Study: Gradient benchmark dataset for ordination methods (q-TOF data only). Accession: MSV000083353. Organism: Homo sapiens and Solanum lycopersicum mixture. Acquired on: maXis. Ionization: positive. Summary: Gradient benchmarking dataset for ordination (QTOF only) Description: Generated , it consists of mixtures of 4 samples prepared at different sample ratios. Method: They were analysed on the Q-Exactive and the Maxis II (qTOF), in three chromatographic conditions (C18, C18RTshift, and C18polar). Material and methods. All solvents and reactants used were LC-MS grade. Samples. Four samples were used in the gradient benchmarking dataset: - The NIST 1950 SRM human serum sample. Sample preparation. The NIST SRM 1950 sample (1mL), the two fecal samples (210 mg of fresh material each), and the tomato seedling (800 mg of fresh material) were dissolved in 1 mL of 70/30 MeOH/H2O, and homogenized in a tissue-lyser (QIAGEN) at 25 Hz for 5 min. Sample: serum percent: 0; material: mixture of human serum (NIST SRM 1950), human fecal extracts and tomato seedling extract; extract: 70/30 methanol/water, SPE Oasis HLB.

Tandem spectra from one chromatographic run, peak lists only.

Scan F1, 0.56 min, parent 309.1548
104.1048   47
110.0677   39
120.0801   75
123.0415   47
129.0247   309
129.1042   46
151.0355   56
152.0712   39
160.0522   39
169.0470   77
173.0580   64
181.0481   999
182.0518   100
188.0461   40
202.0587   46
203.0362   54
215.0327   39
216.0367   48
220.0339   88
225.0755   737
226.0804   147
231.0649   505
232.0682   80
235.0688   44
242.0529   74
243.0639   45
259.0252   102
260.0678   164
261.0692   43
263.0745   65
264.0678   47
269.0833   51
274.0497   91
275.0917   813
276.0966   154
291.0666   43

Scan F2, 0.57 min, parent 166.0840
77.0362   44
91.0496   52
103.0519   999
104.0566   119
106.0619   26
107.0712   26
119.0619   28
120.0797   799
121.0831   177
123.0788   31
164.0900   41

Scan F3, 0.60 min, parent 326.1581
81.0334   33
96.0397   28
105.0680   29
107.0457   127
123.0456   37
135.1102   31
136.0592   50
148.0601   500
149.0595   37
160.0613   76
161.0853   49
162.0732   36
175.0972   42
185.0834   45
202.1106   147
204.1233   57
213.9602   28
220.1185   999
221.0867   28
221.1199   213
222.1138   54
222.1362   67
250.0828   44
326.1573   90

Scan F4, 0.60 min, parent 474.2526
123.0430   91
163.0405   61
165.0513   88
212.1256   49
215.1319   51
217.0935   45
222.1128   999
223.1151   289
236.1319   94
237.1178   62
248.1484   48
293.1862   94
311.0383   51
339.2262   57
340.1451   49
383.1284   47
387.9512   45
457.2357   57
474.2534   141

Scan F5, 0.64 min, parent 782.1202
143.0705   23
144.0797   999
145.0835   107
161.1044   86
622.0289   173
623.0250   21

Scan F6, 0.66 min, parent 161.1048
89.0367   30
91.0529   99
103.0528   74
115.0531   359
116.0591   86
117.0670   286
118.0641   41
127.0531   84
128.0555   34
129.0540   33
142.0621   100
143.0717   768
144.0788   999
145.0821   127
155.0590   125
156.0637   26

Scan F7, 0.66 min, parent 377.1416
104.1090   27
137.0637   33
144.0795   53
146.9721   29
154.0383   30
172.0872   162
173.1001   40
190.0984   34
194.0414   28
198.0636   30
200.0795   103
204.0569   29
216.0765   117
227.1220   29
229.0920   53
241.0504   31
243.0871   999
244.0893   155
245.9400   37
247.9306   29
332.2222   27
333.1461   31
335.1584   40
336.1826   41
337.1776   31
337.2104   31
351.0844   31
355.1926   91
359.1338   34
361.1203   29
377.1458   152

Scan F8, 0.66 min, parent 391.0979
107.0495   48
108.0456   43
136.1131   42
137.0577   63
139.0418   74
144.0831   189
148.0759   42
148.9945   56
149.0159   148
151.0360   59
153.0176   279
153.0557   69
155.9717   43
165.0528   60
167.0881   52
168.0683   45
173.0618   60
177.0499   93
179.0322   129
179.0678   43
191.0329   43
191.0678   51
195.0640   76
199.0655   41
205.1402   43
209.0446   43
223.0604   999
224.0607   94
247.0644   174
247.9524   42
256.0803   45
275.0517   49
291.1365   43
305.1137   48
361.2770   43
374.2255   42

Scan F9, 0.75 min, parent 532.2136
143.0319   71
154.0911   23
192.9737   23
219.0787   24
226.0746   23
231.0703   44
237.0919   42
260.0612   38
265.0932   63
266.0907   26
275.0882   160
276.0936   45
282.0883   31
293.0794   54
297.1113   79
309.0866   30
319.0746   47
325.0341   27
325.1155   23
326.1087   52
333.1625   23
337.0621   24
342.1131   95
357.1292   55
365.1003   27
383.1158   60
458.1230   59
473.1429   999
474.1495   285
475.1534   62
484.2283   23
532.2124   53

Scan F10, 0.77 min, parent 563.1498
107.0476   410
119.0478   494
123.0436   227
139.0376   459
145.0653   200
147.0441   999
151.0376   208
161.0577   70
165.0522   221
167.0345   264
171.0417   234
179.0337   161
189.0536   377
199.0734   90
203.0354   75
213.0515   75
215.0683   70
227.0712   245
231.0644   250
233.0444   148
243.0664   204
245.0434   128
245.0774   144
255.0668   396
257.0455   197
267.0645   173
273.0741   443
274.0768   78
275.0568   266
285.0774   190
287.0552   623
291.0829   260
299.0552   122
393.0939   128
394.1002   79
409.0957   151

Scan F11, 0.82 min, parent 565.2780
107.0490   59
119.0492   52
123.0427   44
133.0592   22
139.0391   59
145.0650   16
147.0444   143
148.0512   27
149.0212   25
151.0376   38
171.0430   25
179.0296   21
189.0553   90
190.0564   28
191.0360   34
203.0377   16
213.0564   30
215.0308   18
227.0684   40
231.0627   72
243.0631   57
245.0333   16
245.0863   30
255.0659   77
257.0420   48
267.0694   25
273.0805   43
274.0702   16
275.0547   34
285.0713   42
287.0564   73
288.0540   16
299.0508   19
393.0817   16
409.0970   30
565.2834   999

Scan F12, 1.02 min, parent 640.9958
181.0381   68
206.0997   56
210.0811   55
274.9281   75
339.2264   62
393.9696   131
537.9958   60
540.0113   62
542.0197   72
582.0232   177
602.0221   999
603.0359   89
639.2701   115

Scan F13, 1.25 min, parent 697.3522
405.0963   28
572.1117   29
602.0203   38
622.0136   63
697.3617   999

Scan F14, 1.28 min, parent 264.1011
145.0661   68
170.0574   75
182.0508   129
185.0882   57
196.8621   49
236.1020   66
264.0996   999

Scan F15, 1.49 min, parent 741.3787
339.2172   27
479.0467   33
501.1138   28
622.0229   33
644.0098   29
741.3881   999

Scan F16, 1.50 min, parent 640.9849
125.9890   51
288.9867   49
336.9073   57
341.1933   54
371.9687   70
393.9680   82
518.0002   68
538.0049   56
540.0020   90
582.0265   150
602.0264   999
603.0279   126
623.0118   62
638.2270   53
639.3451   51

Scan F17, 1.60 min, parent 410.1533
105.0697   28
187.0757   25
194.9903   26
201.0493   21
223.9466   21
226.0846   21
231.1111   20
235.0781   23
254.0797   43
255.0836   36
259.0928   26
266.0760   22
267.0833   66
268.0916   24
272.0927   155
273.0943   86
274.0949   27
285.0970   238
286.0880   27
286.1127   44
293.2965   24
302.1012   27
314.1070   29
337.2072   42
339.2219   56
340.2176   29
341.2227   28
357.2275   28
359.2437   25
374.1335   124
375.1382   49
392.1476   358
393.1516   88
410.1588   999

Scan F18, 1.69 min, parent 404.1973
99.0409   213
111.0449   215
126.0483   177
131.9757   226
133.0836   272
135.9538   173
137.0631   202
148.0473   208
174.1369   169
185.1177   173
193.0713   999
194.0752   199
200.0612   221
206.9605   173
233.0432   213
233.0681   278
253.0720   173
261.0993   764
266.1433   169
276.9677   182
303.1418   173
328.2196   180
331.1771   182
335.1009   208
336.1073   195
337.2007   226
338.1261   370
339.2216   217
357.2281   223
395.9665   221
404.1935   434

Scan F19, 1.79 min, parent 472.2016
110.0693   52
111.0727   40
120.0771   27
166.1027   34
178.0957   443
179.0990   72
184.1073   150
196.1079   999
197.1142   110
198.1080   28
201.0944   31
229.0780   45
229.1524   34
235.1215   48
241.1000   27
243.0925   38
271.0942   33
283.1525   29
291.0130   27
318.0704   31
335.0675   75
337.2145   28
472.1974   80

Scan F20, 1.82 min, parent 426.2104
103.0957   574
122.0993   494
149.0123   505
303.1488   540
323.1567   454
331.1735   563
331.2188   488
332.2229   574
349.1422   442
391.1940   999

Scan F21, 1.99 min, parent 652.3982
110.0613   88
120.0799   81
121.0631   76
123.0416   82
131.0842   84
133.1022   68
149.0655   58
149.0950   60
149.1175   103
159.0941   81
165.0603   75
165.0848   63
178.1214   101
180.1104   118
181.0498   61
255.1664   71
255.2086   514
256.2185   69
273.2212   77
355.1271   55
436.2726   88
460.2473   69
479.9568   81
545.3494   130
546.3361   70
574.3685   273
575.3795   132
582.6071   60
592.3822   999
593.3875   269
594.3787   76
622.0262   55
634.3976   242
635.3934   86
652.3987   765

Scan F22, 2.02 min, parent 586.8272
125.9920   72
133.0849   200
155.0694   94
156.0756   94
173.0834   85
177.1043   100
180.1048   69
195.1252   81
217.1051   144
226.0787   91
238.0936   72
243.1192   115
258.1515   83
261.1310   82
277.0985   70
297.1330   106
305.1580   201
306.1557   72
309.0039   81
321.1001   74
349.1854   125
373.9557   77
393.2116   243
393.9722   116
413.9781   72
415.2614   70
433.9737   90
455.9836   138
475.9920   244
477.2300   79
494.0092   65
521.2651   69
547.2581   81
558.0182   999
559.0172   78
565.2530   66

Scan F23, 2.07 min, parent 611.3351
89.0583   73
124.0742   47
133.0877   39
137.0599   72
151.0381   41
159.0657   40
166.0899   94
177.1106   78
180.1020   70
199.0657   43
243.1189   51
261.1345   104
285.1598   50
319.1659   44
331.1728   48
343.1620   148
344.1696   202
345.1788   936
346.1815   217
349.1818   97
393.2089   53
437.2288   54
463.2570   64
468.2419   47
470.2643   999
471.2694   390
486.2574   617
487.2612   287
488.2643   135
521.2495   43
549.2903   43
592.3177   58
608.3162   89
608.8176   66
609.3246   98
611.3397   984

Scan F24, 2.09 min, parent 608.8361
89.0598   69
99.0414   41
124.0750   38
133.0818   126
137.0598   48
142.0879   39
144.0774   43
152.0620   36
155.0700   47
166.0852   81
173.0787   60
180.1015   48
217.0951   51
233.0678   56
243.1204   44
251.0812   64
261.1289   69
303.1590   35
305.1573   113
321.1226   48
343.1767   66
344.1707   97
345.1796   961
346.1831   130
349.1833   144
375.2089   55
385.1925   45
393.2025   145
437.2405   113
470.1762   43
470.2624   999
471.2650   146
481.2578   138
486.2609   815
487.2633   141
503.2535   65

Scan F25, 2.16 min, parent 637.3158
271.1441   20
343.1649   326
344.1726   999
345.1761   209
346.1777   23
469.2574   137
470.2571   47
512.2405   107
513.2319   20
637.3223   198

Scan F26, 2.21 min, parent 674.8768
83.0500   277
87.0394   164
111.0421   181
133.0827   999
134.0911   200
137.0570   167
177.1091   648
188.1637   198
195.1300   169
205.0696   183
215.1383   163
217.1044   458
236.1267   521
243.1195   224
255.0686   163
261.1302   596
277.0916   221
305.1577   805
349.1838   665
350.1913   186
393.2104   423
394.2119   290
417.1852   157
437.2376   937
481.2652   516
525.2897   344
526.2944   223
570.3171   221
602.0361   200
609.3246   198
652.3460   155
653.3320   167
672.3246   171

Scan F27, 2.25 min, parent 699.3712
89.0564   37
111.0415   27
133.0648   43
133.0847   146
136.0739   38
137.0602   51
139.0713   25
175.0921   26
177.1126   54
199.0944   47
215.0885   23
217.1034   70
239.1498   32
243.1152   51
261.1272   70
305.1547   172
331.1759   50
349.1782   47
353.1624   24
371.0779   27
383.1434   32
393.2073   71
437.2369   95
438.2403   30
481.2594   113
482.2681   43
525.2861   95
547.2738   32
569.3091   50
597.5718   24
622.0354   33
696.3741   144
696.8478   24
696.8862   54
697.3615   96
699.3788   999

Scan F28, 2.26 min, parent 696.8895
97.0290   121
111.0400   221
133.0836   518
134.0881   131
169.1381   157
177.1125   552
195.1244   215
199.0991   188
217.1008   222
243.0658   122
261.1288   305
287.1508   265
305.1575   266
327.2081   135
337.0985   260
341.1711   130
349.1794   652
383.1480   131
384.1535   136
389.0898   168
393.2135   706
394.2154   176
419.2303   207
437.2362   999
442.1888   134
463.2473   154
467.2175   129
481.2593   703
482.2636   273
525.2877   490
569.2996   147
613.3448   208
622.0327   135
657.0471   125
679.3563   130
694.3405   131

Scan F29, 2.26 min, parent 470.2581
107.0498   30
110.0711   24
111.0443   20
120.0809   24
124.0751   28
126.0910   49
129.0982   30
150.0936   20
152.0667   24
152.0861   24
161.1143   20
166.0843   227
167.0928   28
178.0841   92
180.1019   95
181.0389   21
181.1035   22
207.0548   41
226.1404   22
271.1310   21
272.1578   29
277.0954   21
285.1591   111
286.1660   22
303.1717   45
343.1334   21
344.1775   42
345.1262   29
345.1809   999
346.1305   22
346.1845   234
347.1850   24
470.2641   318

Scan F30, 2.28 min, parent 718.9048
87.0433   342
89.0593   276
131.0705   268
133.0831   999
147.0432   147
155.0708   213
175.0872   190
177.1114   430
191.0691   175
195.1194   222
195.1423   154
217.0936   142
217.1149   195
218.1095   234
219.1065   155
239.1481   216
243.1269   160
299.1243   176
305.1547   412
327.1259   147
331.1760   185
349.1791   525
385.2418   144
393.2094   376
419.2213   299
437.2336   663
481.2628   927
482.2639   144
525.2807   404
526.1562   195
526.2916   178
569.3118   356
591.2997   162
653.3248   188
679.3600   145
716.1756   150

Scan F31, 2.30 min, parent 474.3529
126.0538   25
126.0892   31
128.0684   135
131.0874   26
145.0963   23
156.1024   62
161.1332   33
165.0547   35
166.0853   51
169.0752   25
173.1393   28
180.1084   31
182.0929   58
194.1165   34
223.0903   24
227.0697   27
239.1346   27
276.0832   23
277.0502   23
277.1149   30
281.2261   39
297.0850   30
299.2363   62
304.1666   38
321.1151   58
322.1041   24
344.1799   33
345.1768   61
346.1838   233
347.1818   37
409.1689   24
437.2356   43
471.2615   98
472.2280   34
472.2700   50
474.3551   999

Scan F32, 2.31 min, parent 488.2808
110.0684   45
120.0763   28
128.0718   50
168.0975   23
178.0955   203
179.0969   25
180.1019   62
184.1060   51
196.1069   999
197.1141   72
209.0805   21
361.1895   34
474.2599   26
474.3578   279
482.2874   25

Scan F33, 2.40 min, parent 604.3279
110.0660   360
133.0844   776
136.0672   366
167.0672   283
169.1382   266
177.1094   999
180.1004   833
181.0491   630
182.0788   273
188.1003   480
196.0663   293
217.1238   270
221.1409   300
225.0834   293
247.0454   310
247.0978   340
259.0608   283
265.0732   296
290.0071   263
329.1254   333
339.2204   423
352.0609   376
375.2042   323
385.0906   273
385.1592   277
398.3436   523
420.1989   303
507.2776   343
523.2816   263
525.2847   283
564.6071   296
584.2222   273
601.8264   310

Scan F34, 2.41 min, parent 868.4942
866.4867   8
868.5045   999

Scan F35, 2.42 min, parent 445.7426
85.0299   28
126.0922   26
128.0711   40
140.1069   25
147.1144   41
159.1125   62
161.1306   147
165.0879   31
173.1306   33
181.0360   36
182.0889   23
199.1040   29
207.0611   38
233.0733   33
241.2036   25
244.0746   25
251.0793   51
252.0778   22
255.2106   164
273.1841   27
273.2220   448
274.2191   39
277.0987   32
301.2589   23
380.3257   27
381.3302   26
383.2915   83
398.3407   714
399.3473   274
400.3520   49
412.3241   78
426.2995   30
428.3123   57
430.3308   999
431.3334   115
445.7455   186

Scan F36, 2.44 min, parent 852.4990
850.4946   63
852.5099   999

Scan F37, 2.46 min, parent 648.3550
89.0573   67
133.0858   162
144.0762   28
165.0160   21
166.0871   32
168.0971   44
177.1107   116
178.1150   25
188.1071   29
199.0929   49
221.1386   91
229.1590   39
268.1782   25
283.1739   34
297.1346   21
419.2269   38
425.1757   21
437.2483   35
481.2565   21
502.2488   21
523.2625   33
567.3060   25
569.3089   25
632.2933   22
639.3423   26
645.3499   44
645.8517   56
648.3623   999

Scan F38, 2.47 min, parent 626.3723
133.0857   56
177.1114   23
289.1534   21
301.1542   89
329.1471   39
343.1659   139
344.1718   357
345.1754   74
393.9712   40
394.9745   37
455.9887   20
456.9841   25
466.2332   24
467.2408   30
468.2487   754
469.2528   269
470.2560   39
476.9964   29
477.9905   32
478.9869   44
540.0061   37
541.0062   115
542.0105   35
559.0215   55
593.3330   369
594.3368   158
595.3420   39
622.0341   38
623.0316   999
624.0350   311

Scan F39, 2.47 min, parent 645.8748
89.0568   358
110.0591   136
113.0602   105
133.0839   999
144.0787   224
155.1154   95
177.1111   516
180.0983   139
201.0781   97
221.1406   152
233.0780   115
268.1625   95
283.1674   104
309.1927   182
327.2017   102
354.1330   105
355.1805   100
377.1785   133
391.1951   106
484.2399   97
502.2448   129
507.2730   97
523.2787   101
613.3257   129
614.3409   112
644.0054   384
645.8664   96

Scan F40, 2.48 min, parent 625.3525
331.9545   23
344.1721   36
393.9709   41
413.9778   22
415.9711   23
455.9889   30
468.2485   85
469.2514   25
475.9943   36
477.9901   64
540.0063   136
541.0092   39
558.0178   47
593.3333   50
622.0287   999
623.0320   281
